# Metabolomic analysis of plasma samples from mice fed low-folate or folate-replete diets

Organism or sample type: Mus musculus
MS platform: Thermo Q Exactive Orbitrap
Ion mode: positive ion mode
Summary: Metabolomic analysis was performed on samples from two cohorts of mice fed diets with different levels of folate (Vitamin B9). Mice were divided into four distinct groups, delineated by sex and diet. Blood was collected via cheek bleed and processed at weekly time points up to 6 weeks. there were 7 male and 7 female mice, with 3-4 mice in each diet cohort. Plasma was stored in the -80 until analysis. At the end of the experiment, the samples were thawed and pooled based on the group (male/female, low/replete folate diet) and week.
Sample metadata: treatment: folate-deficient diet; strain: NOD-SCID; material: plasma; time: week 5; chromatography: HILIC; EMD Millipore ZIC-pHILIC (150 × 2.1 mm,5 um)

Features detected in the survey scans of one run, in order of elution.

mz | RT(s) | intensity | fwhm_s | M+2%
193.034 | 746 | 3.1e5 | 8 | -
731.605 | 746 | 2.3e5 | 37 | -
129.018 | 746 | 1.6e5 | 6 | -
239.139 | 747 | 4.4e5 | 115 | -
312.971 | 747 | 2.0e5 | 6 | -
756.551 | 747 | 1.5e5 | 6 | -
256.030 | 749 | 4.8e5 | 15 | -
228.196 | 749 | 2.8e5 | 113 | -
274.041 | 749 | 2.0e5 | 9 | -
297.057 | 750 | 3.6e5 | 12 | -
230.990 | 750 | 2.2e5 | 8 | -
407.030 | 750 | 1.8e5 | 5 | -
177.102 | 750 | 1.6e5 | 27 | -
155.107 | 751 | 1.9e5 | 91 | -
776.593 | 752 | 3.0e5 | 10 | -
128.107 | 752 | 1.6e5 | 7 | -
165.088 | 753 | 2.6e5 | 42 | -
400.244 | 753 | 1.5e5 | 22 | -
236.998 | 754 | 4.5e5 | 28 | -
755.689 | 754 | 3.1e5 | 13 | -
402.226 | 754 | 2.1e5 | 11 | -
189.113 | 754 | 1.2e5 | 18 | -
158.154 | 756 | 1.8e5 | 56 | -
91.075 | 756 | 1.3e5 | 316 | -
70.065 | 757 | 4.1e5 | 18 | -
392.287 | 757 | 3.7e5 | 524 | -
155.079 | 757 | 3.1e5 | 20 | -
213.121 | 757 | 2.1e5 | 12 | -
177.061 | 757 | 1.6e5 | 12 | -
145.986 | 757 | 1.4e5 | 22 | -
822.337 | 758 | 4.1e5 | 4 | -
853.492 | 758 | 3.0e5 | 7 | -
344.185 | 758 | 2.7e5 | 18 | -
194.118 | 759 | 2.0e5 | 93 | -
369.351 | 759 | 1.6e5 | 54 | -
168.138 | 759 | 1.3e5 | 32 | -
815.692 | 760 | 1.2e5 | 12 | -
123.964 | 760 | 1.1e5 | 7 | -
189.135 | 761 | 1.2e6 | 17 | -
152.047 | 763 | 2.0e5 | 53 | -
212.106 | 763 | 1.8e5 | 27 | -
755.521 | 763 | 1.5e5 | 8 | -
109.101 | 763 | 1.3e5 | 33 | -
673.229 | 764 | 5.7e5 | 83 | -
815.633 | 764 | 1.9e5 | 8 | -
803.466 | 764 | 1.3e5 | 9 | -
776.542 | 765 | 2.6e5 | 11 | -
157.170 | 765 | 1.2e5 | 18 | -
95.060 | 766 | 4.0e5 | 119 | -
104.071 | 766 | 2.9e5 | 101 | -
803.291 | 766 | 2.3e5 | 9 | -
313.176 | 767 | 1.3e5 | 292 | -
853.433 | 768 | 1.6e5 | 14 | -
910.328 | 770 | 2.2e5 | 14 | -
188.140 | 770 | 2.0e5 | 11 | -
123.964 | 770 | 9.7e4 | 23 | -
168.069 | 771 | 3.2e5 | 8 | -
372.216 | 771 | 1.8e5 | 12 | -
302.182 | 771 | 1.5e5 | 12 | -
84.081 | 771 | 1.1e5 | 18 | -
110.071 | 772 | 1.0e5 | 12 | -
144.102 | 773 | 2.0e5 | 18 | -
157.084 | 773 | 1.7e5 | 50 | -
735.572 | 774 | 1.7e5 | 13 | -
780.550 | 777 | 1.9e5 | 42 | -
235.081 | 777 | 1.4e5 | 39 | -
83.060 | 778 | 3.4e5 | 119 | -
248.170 | 778 | 2.5e5 | 96 | -
405.199 | 778 | 1.1e5 | 22 | -
80.049 | 778 | 1.0e5 | 60 | -
162.076 | 778 | 9.7e4 | 41 | -
853.555 | 779 | 2.4e5 | 8 | -
803.231 | 779 | 1.4e5 | 5 | -
135.097 | 780 | 2.4e5 | 22 | -
142.948 | 780 | 1.9e5 | 42 | -
910.129 | 780 | 1.6e5 | 11 | -
220.925 | 780 | 1.6e5 | 34 | -
400.244 | 782 | 1.4e5 | 43 | -
144.928 | 783 | 1.2e5 | 28 | -
785.651 | 783 | 9.5e4 | 8 | -
171.138 | 783 | 9.4e4 | 63 | -
250.051 | 784 | 3.6e5 | 43 | -
199.181 | 784 | 9.7e4 | 64 | -
447.347 | 784 | 9.0e4 | 24 | -
164.930 | 786 | 1.5e5 | 35 | -
396.916 | 788 | 9.5e4 | 25 | -
156.138 | 789 | 1.1e5 | 18 | -
164.067 | 789 | 9.7e4 | 29 | -
192.131 | 789 | 9.6e4 | 58 | -
853.746 | 789 | 8.9e4 | 11 | -
135.107 | 790 | 1.9e5 | 45 | -
975.423 | 790 | 1.1e5 | 12 | -
128.954 | 791 | 4.6e5 | 34 | -
74.060 | 791 | 9.1e4 | 34 | -
97.991 | 795 | 9.1e4 | 30 | -
391.960 | 795 | 8.8e4 | 25 | -
231.069 | 806 | 1.1e5 | 12 | -
209.075 | 806 | 9.2e4 | 14 | -
308.091 | 807 | 2.3e5 | 14 | -
130.081 | 807 | 1.3e5 | 6 | -
